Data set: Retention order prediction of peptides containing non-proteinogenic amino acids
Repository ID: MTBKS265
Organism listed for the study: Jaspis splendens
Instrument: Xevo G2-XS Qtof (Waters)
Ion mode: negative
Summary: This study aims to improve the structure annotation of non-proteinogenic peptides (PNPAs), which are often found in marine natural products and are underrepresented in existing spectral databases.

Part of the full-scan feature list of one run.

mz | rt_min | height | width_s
431.094 | 9.63 | 2.4e2 | 1
216.858 | 9.63 | 3.9e2 | 1
117.927 | 9.64 | 2.7e2 | 2
431.093 | 9.65 | 2.7e2 | 0
339.191 | 9.65 | 2.4e2 | 1
311.178 | 9.66 | 5.8e2 | 2
431.103 | 9.66 | 2.4e2 | 1
339.204 | 9.66 | 5.3e2 | 2
325.183 | 9.67 | 2.4e2 | 1
312.177 | 9.68 | 3.0e2 | 2
325.189 | 9.69 | 4.0e2 | 2
117.930 | 9.69 | 3.0e2 | 4
340.205 | 9.70 | 2.4e2 | 1
216.858 | 9.72 | 2.8e2 | 2
100.944 | 9.72 | 3.1e2 | 0
117.926 | 9.72 | 3.1e2 | 2
255.066 | 9.73 | 2.7e2 | 1
115.920 | 9.73 | 2.6e2 | 1
340.200 | 9.74 | 2.4e2 | 1
117.926 | 9.74 | 3.3e2 | 3
325.183 | 9.74 | 3.4e2 | 1
339.195 | 9.75 | 5.6e2 | 1
117.932 | 9.75 | 2.6e2 | 1
216.863 | 9.76 | 3.5e2 | 1
325.191 | 9.77 | 3.0e2 | 2
115.920 | 9.77 | 2.4e2 | 1
117.928 | 9.78 | 3.4e2 | 1
431.098 | 9.79 | 3.3e2 | 1
312.173 | 9.79 | 2.4e2 | 1
216.850 | 9.79 | 2.5e2 | 1
339.207 | 9.80 | 4.2e2 | 1
325.192 | 9.81 | 3.6e2 | 1
115.922 | 9.81 | 2.7e2 | 1
102.934 | 9.81 | 2.4e2 | 1
339.207 | 9.82 | 4.8e2 | 1
325.183 | 9.82 | 3.1e2 | 2
117.927 | 9.82 | 3.1e2 | 1
99.927 | 9.82 | 3.2e2 | 1
340.206 | 9.83 | 2.6e2 | 1
117.930 | 9.84 | 3.8e2 | 3
216.858 | 9.84 | 2.3e2 | 1
339.218 | 9.84 | 3.9e2 | 1
339.193 | 9.85 | 5.7e2 | 2
102.937 | 9.86 | 2.7e2 | 1
216.854 | 9.86 | 3.0e2 | 3
339.198 | 9.87 | 6.2e2 | 3
99.924 | 9.90 | 2.4e2 | 1
200.862 | 9.92 | 3.0e2 | 1
216.855 | 9.93 | 3.5e2 | 2
99.927 | 9.93 | 2.8e2 | 1
200.858 | 9.94 | 2.6e2 | 1
115.921 | 9.96 | 2.6e2 | 2
216.853 | 9.96 | 2.8e2 | 1
325.183 | 9.96 | 3.8e2 | 1
216.856 | 9.97 | 3.7e2 | 1
117.929 | 9.99 | 4.2e2 | 2
144.926 | 9.99 | 2.7e2 | 1
216.848 | 10.00 | 3.0e2 | 1
325.196 | 10.00 | 2.7e2 | 1
200.857 | 10.00 | 2.6e2 | 1
99.926 | 10.00 | 2.9e2 | 1
144.922 | 10.02 | 2.3e2 | 1
431.098 | 10.02 | 3.5e2 | 2
216.851 | 10.03 | 3.1e2 | 2
117.934 | 10.03 | 2.4e2 | 1
311.159 | 10.04 | 3.6e2 | 1
325.181 | 10.04 | 4.2e2 | 3
100.940 | 10.06 | 5.4e2 | 1
431.108 | 10.06 | 2.6e2 | 0
216.858 | 10.07 | 4.0e2 | 1
114.935 | 10.07 | 3.7e2 | 0
117.928 | 10.07 | 3.5e2 | 2
99.927 | 10.07 | 2.5e2 | 1
339.214 | 10.08 | 3.2e2 | 1
117.926 | 10.09 | 4.2e2 | 1
431.104 | 10.09 | 2.7e2 | 1
311.170 | 10.10 | 6.5e2 | 1
299.048 | 10.10 | 2.5e2 | 1
325.189 | 10.11 | 4.1e2 | 2
311.175 | 10.12 | 4.6e2 | 1
325.182 | 10.13 | 4.6e2 | 2
100.930 | 10.13 | 4.9e2 | 1
100.938 | 10.13 | 4.1e2 | 2
117.929 | 10.13 | 4.1e2 | 3
311.169 | 10.14 | 5.2e2 | 1
216.854 | 10.14 | 3.7e2 | 2
216.858 | 10.14 | 2.9e2 | 1
311.162 | 10.15 | 3.4e2 | 1
431.095 | 10.15 | 2.9e2 | 1
325.179 | 10.15 | 3.5e2 | 1
311.173 | 10.16 | 3.7e2 | 1
101.936 | 10.16 | 3.0e2 | 1
311.167 | 10.16 | 4.2e2 | 1
102.935 | 10.16 | 2.5e2 | 1
325.193 | 10.18 | 2.8e2 | 2
116.940 | 10.18 | 2.7e2 | 1
200.857 | 10.18 | 2.4e2 | 1
115.922 | 10.19 | 2.5e2 | 1
117.925 | 10.19 | 2.8e2 | 1
431.100 | 10.19 | 2.5e2 | 1
99.925 | 10.19 | 2.4e2 | 1
100.926 | 10.20 | 2.4e2 | 1
311.170 | 10.20 | 2.8e2 | 1
200.856 | 10.21 | 2.7e2 | 1
216.851 | 10.21 | 4.7e2 | 3
255.068 | 10.22 | 2.6e2 | 1
311.167 | 10.22 | 3.1e2 | 1
325.181 | 10.22 | 3.0e2 | 1
325.193 | 10.23 | 3.2e2 | 1
200.858 | 10.24 | 4.0e2 | 2
117.927 | 10.24 | 5.2e2 | 1
99.930 | 10.24 | 2.5e2 | 1
99.925 | 10.25 | 2.7e2 | 2
200.864 | 10.26 | 3.6e2 | 1
216.859 | 10.26 | 3.2e2 | 1
101.937 | 10.27 | 2.4e2 | 1
325.196 | 10.27 | 4.6e2 | 0
311.173 | 10.27 | 3.0e2 | 1
117.930 | 10.28 | 3.5e2 | 3
325.186 | 10.28 | 5.9e2 | 1
216.850 | 10.29 | 3.5e2 | 2
100.943 | 10.29 | 2.5e2 | 1
200.859 | 10.29 | 2.5e2 | 1
216.854 | 10.30 | 4.8e2 | 2
339.198 | 10.30 | 5.5e2 | 2
311.169 | 10.30 | 2.8e2 | 2
431.097 | 10.30 | 2.9e2 | 3
174.861 | 10.31 | 3.6e2 | 1
217.852 | 10.31 | 2.5e2 | 1
200.854 | 10.31 | 3.1e2 | 1
117.926 | 10.31 | 2.8e2 | 1
101.941 | 10.32 | 2.7e2 | 1
115.921 | 10.33 | 2.5e2 | 1
114.933 | 10.33 | 2.6e2 | 1
485.283 | 10.33 | 2.3e2 | 1
431.106 | 10.34 | 2.6e2 | 1
325.184 | 10.34 | 4.6e2 | 3
216.856 | 10.34 | 4.4e2 | 2
117.931 | 10.34 | 3.7e2 | 1
200.856 | 10.34 | 2.4e2 | 0
339.209 | 10.35 | 3.7e2 | 1
339.198 | 10.35 | 6.1e2 | 4
200.860 | 10.35 | 3.0e2 | 1
431.096 | 10.36 | 2.5e2 | 1
311.164 | 10.37 | 3.1e2 | 1
431.103 | 10.37 | 3.0e2 | 1
200.858 | 10.37 | 3.0e2 | 1
311.170 | 10.38 | 3.4e2 | 1
339.209 | 10.38 | 3.1e2 | 2
114.938 | 10.38 | 2.4e2 | 1
216.853 | 10.39 | 4.2e2 | 5
117.932 | 10.41 | 2.4e2 | 4
100.940 | 10.41 | 2.5e2 | 2
200.862 | 10.43 | 2.9e2 | 2
485.275 | 10.44 | 3.4e2 | 1
117.932 | 10.46 | 3.3e2 | 1
115.921 | 10.47 | 3.0e2 | 3
325.186 | 10.47 | 5.2e2 | 1
485.288 | 10.47 | 2.6e2 | 1
117.928 | 10.47 | 3.9e2 | 3
431.093 | 10.48 | 2.7e2 | 1
311.167 | 10.48 | 2.6e2 | 1
101.934 | 10.48 | 2.4e2 | 1
216.859 | 10.48 | 3.1e2 | 0
200.858 | 10.48 | 2.8e2 | 1
325.180 | 10.49 | 6.1e2 | 3
117.924 | 10.49 | 2.3e2 | 1
325.178 | 10.50 | 3.7e2 | 1
485.280 | 10.50 | 3.2e2 | 2
100.944 | 10.50 | 2.4e2 | 0
115.928 | 10.50 | 2.5e2 | 1
339.197 | 10.51 | 4.0e2 | 1
311.176 | 10.51 | 3.3e2 | 1
200.858 | 10.51 | 3.2e2 | 1
99.926 | 10.51 | 2.9e2 | 1
325.190 | 10.52 | 5.0e2 | 2
199.855 | 10.52 | 2.5e2 | 1
216.857 | 10.53 | 5.5e2 | 2
325.181 | 10.53 | 4.8e2 | 2
339.202 | 10.53 | 4.7e2 | 1
431.103 | 10.53 | 3.0e2 | 1
101.934 | 10.53 | 2.4e2 | 2
117.932 | 10.54 | 2.8e2 | 1
325.185 | 10.56 | 6.5e2 | 2
339.188 | 10.56 | 2.5e2 | 1
200.860 | 10.57 | 3.7e2 | 3
325.178 | 10.57 | 4.3e2 | 1
117.928 | 10.58 | 6.0e2 | 1
99.928 | 10.58 | 2.5e2 | 1
144.923 | 10.58 | 3.4e2 | 3
216.853 | 10.59 | 4.2e2 | 3
117.930 | 10.60 | 3.3e2 | 0
115.919 | 10.60 | 2.6e2 | 1
485.282 | 10.60 | 4.6e2 | 1
184.864 | 10.60 | 2.5e2 | 1
325.183 | 10.60 | 5.1e2 | 2
216.857 | 10.60 | 3.0e2 | 1
325.187 | 10.61 | 6.3e2 | 2
339.207 | 10.61 | 4.8e2 | 1
200.858 | 10.61 | 3.0e2 | 1
114.935 | 10.61 | 2.6e2 | 2
117.929 | 10.62 | 4.5e2 | 1
99.925 | 10.64 | 2.6e2 | 2
216.855 | 10.64 | 4.9e2 | 2
200.860 | 10.64 | 4.8e2 | 2
200.855 | 10.64 | 3.0e2 | 1
339.199 | 10.65 | 5.1e2 | 2
216.853 | 10.65 | 4.6e2 | 2
100.942 | 10.65 | 2.7e2 | 1
101.938 | 10.66 | 2.9e2 | 1
339.203 | 10.66 | 5.6e2 | 2
144.926 | 10.66 | 3.1e2 | 1
216.860 | 10.66 | 2.9e2 | 1
325.174 | 10.67 | 3.1e2 | 1
485.282 | 10.68 | 2.7e2 | 1
325.188 | 10.68 | 6.8e2 | 1
339.199 | 10.68 | 4.8e2 | 1
200.857 | 10.69 | 3.3e2 | 2
200.860 | 10.69 | 3.2e2 | 2
99.927 | 10.70 | 3.1e2 | 2
326.185 | 10.70 | 2.4e2 | 1
216.860 | 10.71 | 4.9e2 | 1
216.854 | 10.72 | 4.2e2 | 1
115.921 | 10.73 | 3.2e2 | 1
485.284 | 10.73 | 2.6e2 | 3
234.823 | 10.74 | 3.0e2 | 1
144.924 | 10.75 | 3.8e2 | 1
99.924 | 10.75 | 3.2e2 | 1
200.858 | 10.75 | 3.1e2 | 1
339.200 | 10.76 | 5.1e2 | 2
485.279 | 10.76 | 3.3e2 | 1
115.925 | 10.76 | 2.6e2 | 2
299.780 | 10.76 | 2.4e2 | 1
117.925 | 10.77 | 3.0e2 | 3
431.096 | 10.77 | 3.5e2 | 1
117.930 | 10.77 | 4.1e2 | 1
326.191 | 10.78 | 2.5e2 | 1
117.934 | 10.79 | 2.8e2 | 1
339.203 | 10.80 | 5.8e2 | 4
234.819 | 10.80 | 2.7e2 | 1
144.928 | 10.80 | 3.3e2 | 1
391.250 | 10.80 | 2.7e2 | 1
99.927 | 10.80 | 2.4e2 | 1
339.212 | 10.81 | 2.6e2 | 1
391.259 | 10.81 | 2.4e2 | 1
383.700 | 10.81 | 2.4e2 | 1
383.712 | 10.82 | 4.7e2 | 1
117.925 | 10.82 | 3.0e2 | 2
216.853 | 10.82 | 4.7e2 | 2
199.852 | 10.83 | 2.7e2 | 1
117.933 | 10.83 | 2.8e2 | 1
99.927 | 10.83 | 3.6e2 | 1
485.280 | 10.83 | 2.5e2 | 1
199.849 | 10.84 | 2.4e2 | 0
339.197 | 10.84 | 4.2e2 | 1
326.191 | 10.84 | 3.7e2 | 1
134.894 | 10.84 | 2.8e2 | 1
431.098 | 10.85 | 4.4e2 | 1
216.857 | 10.85 | 4.0e2 | 2
144.921 | 10.85 | 3.8e2 | 1
339.213 | 10.85 | 3.2e2 | 1
339.200 | 10.85 | 4.1e2 | 1
99.923 | 10.85 | 2.7e2 | 1
117.930 | 10.85 | 4.5e2 | 1
384.708 | 10.85 | 4.1e2 | 2
316.779 | 10.85 | 2.5e2 | 1
340.209 | 10.85 | 2.4e2 | 1
326.186 | 10.86 | 4.4e2 | 1
431.106 | 10.86 | 3.7e2 | 2
101.936 | 10.86 | 3.1e2 | 1
485.284 | 10.86 | 4.7e2 | 1
339.195 | 10.86 | 4.3e2 | 1
391.265 | 10.87 | 2.5e2 | 1
199.845 | 10.87 | 2.4e2 | 1
234.819 | 10.87 | 3.1e2 | 2
297.242 | 10.87 | 2.5e2 | 2
217.852 | 10.87 | 3.3e2 | 1
144.926 | 10.88 | 4.2e2 | 1
99.922 | 10.88 | 3.8e2 | 1
485.293 | 10.89 | 2.7e2 | 2
101.940 | 10.89 | 2.8e2 | 2
311.173 | 10.89 | 3.2e2 | 3
316.773 | 10.89 | 2.6e2 | 2
114.933 | 10.90 | 3.6e2 | 1
101.930 | 10.90 | 4.6e2 | 3
199.843 | 10.90 | 2.7e2 | 2
234.816 | 10.90 | 2.6e2 | 1
271.225 | 10.90 | 4.1e2 | 3
102.933 | 10.90 | 2.6e2 | 3
201.855 | 10.90 | 2.4e2 | 2
327.188 | 10.90 | 2.3e2 | 2
401.091 | 10.91 | 4.3e2 | 2
118.929 | 10.91 | 2.4e2 | 2
431.098 | 10.93 | 3.3e2 | 2
329.045 | 10.93 | 3.2e2 | 2
637.155 | 10.93 | 5.4e2 | 2
713.185 | 10.93 | 3.7e2 | 2
216.867 | 10.93 | 3.1e2 | 2
199.851 | 10.93 | 5.4e2 | 2
384.707 | 10.93 | 3.2e2 | 3
144.918 | 10.93 | 3.1e2 | 2
299.266 | 10.93 | 3.1e2 | 3
271.237 | 10.93 | 2.7e2 | 2
391.256 | 10.93 | 2.6e2 | 1
201.862 | 10.94 | 4.9e2 | 2
416.702 | 10.94 | 2.4e2 | 3
199.859 | 10.94 | 2.7e2 | 1
339.198 | 10.94 | 5.9e2 | 4
299.261 | 10.94 | 5.3e2 | 2
216.863 | 10.94 | 3.9e2 | 1
431.091 | 10.95 | 3.8e2 | 2
201.855 | 10.95 | 2.8e2 | 1
184.860 | 10.95 | 2.8e2 | 1
297.244 | 10.95 | 5.7e2 | 2
384.713 | 10.95 | 2.6e2 | 1
714.195 | 10.95 | 2.4e2 | 1
102.938 | 10.96 | 2.9e2 | 1
339.190 | 10.96 | 2.8e2 | 1
399.709 | 10.96 | 2.6e2 | 1
299.264 | 10.96 | 3.8e2 | 1
228.853 | 10.97 | 3.5e2 | 3
384.703 | 10.97 | 2.6e2 | 2
277.177 | 10.97 | 2.3e2 | 1
637.140 | 10.97 | 4.4e2 | 2
112.988 | 10.97 | 2.4e2 | 2
184.864 | 10.98 | 4.3e2 | 2
316.777 | 10.98 | 2.6e2 | 1
714.200 | 10.98 | 2.9e2 | 1
217.858 | 10.98 | 2.4e2 | 1
714.192 | 10.98 | 3.0e2 | 1
102.931 | 10.98 | 2.9e2 | 2
339.198 | 10.99 | 4.6e2 | 2
637.153 | 10.99 | 6.7e2 | 2
234.817 | 10.99 | 3.2e2 | 1
326.189 | 10.99 | 3.0e2 | 2
228.849 | 10.99 | 2.9e2 | 1
117.926 | 10.99 | 5.3e2 | 3
199.851 | 10.99 | 5.0e2 | 1
144.919 | 10.99 | 4.0e2 | 1
316.788 | 10.99 | 4.5e2 | 1
117.929 | 10.99 | 4.3e2 | 1
184.860 | 11.00 | 5.4e2 | 1
297.247 | 11.00 | 4.9e2 | 2
383.717 | 11.00 | 3.0e2 | 1
299.257 | 11.00 | 3.0e2 | 0
198.867 | 11.00 | 2.7e2 | 1
134.895 | 11.00 | 2.4e2 | 1
383.702 | 11.00 | 4.6e2 | 2
112.984 | 11.00 | 2.7e2 | 1
431.094 | 11.00 | 3.0e2 | 3
115.927 | 11.00 | 2.8e2 | 1
316.775 | 11.01 | 2.9e2 | 1
234.820 | 11.01 | 2.9e2 | 2
311.170 | 11.01 | 4.1e2 | 0
101.939 | 11.01 | 4.4e2 | 2
269.209 | 11.01 | 2.6e2 | 1
228.851 | 11.02 | 3.7e2 | 1
299.263 | 11.02 | 2.7e2 | 1
325.192 | 11.02 | 6.4e2 | 1
112.987 | 11.02 | 2.5e2 | 3
297.240 | 11.02 | 5.5e2 | 2
117.931 | 11.02 | 4.2e2 | 2
198.862 | 11.02 | 3.3e2 | 1
255.060 | 11.02 | 2.4e2 | 1
144.917 | 11.02 | 4.2e2 | 1
384.709 | 11.02 | 3.5e2 | 2
102.932 | 11.02 | 3.8e2 | 1
637.165 | 11.03 | 4.3e2 | 2
299.260 | 11.03 | 4.0e2 | 0
184.873 | 11.03 | 3.3e2 | 1
114.935 | 11.03 | 2.8e2 | 2
638.145 | 11.03 | 2.5e2 | 2
391.252 | 11.03 | 2.4e2 | 2
255.072 | 11.03 | 5.2e2 | 2
637.134 | 11.03 | 2.8e2 | 1
198.866 | 11.04 | 3.7e2 | 1
228.854 | 11.04 | 4.4e2 | 1
713.164 | 11.04 | 3.2e2 | 2
201.860 | 11.04 | 6.5e2 | 1
228.861 | 11.04 | 2.6e2 | 1
269.212 | 11.04 | 2.6e2 | 2
637.149 | 11.04 | 6.1e2 | 2
98.936 | 11.05 | 3.3e2 | 1
112.983 | 11.05 | 3.0e2 | 2
198.862 | 11.05 | 4.6e2 | 2
714.192 | 11.05 | 2.8e2 | 1
101.940 | 11.05 | 4.7e2 | 1
255.066 | 11.06 | 6.6e2 | 1
199.848 | 11.06 | 4.6e2 | 2
198.869 | 11.06 | 4.6e2 | 1
637.169 | 11.06 | 3.8e2 | 1
216.852 | 11.06 | 4.0e2 | 1
714.182 | 11.06 | 3.2e2 | 1
202.854 | 11.06 | 2.5e2 | 4
255.074 | 11.07 | 4.0e2 | 1
325.183 | 11.07 | 3.8e2 | 1
271.224 | 11.07 | 6.8e2 | 3
199.853 | 11.07 | 4.9e2 | 4
638.145 | 11.07 | 3.0e2 | 1
182.988 | 11.07 | 2.6e2 | 1
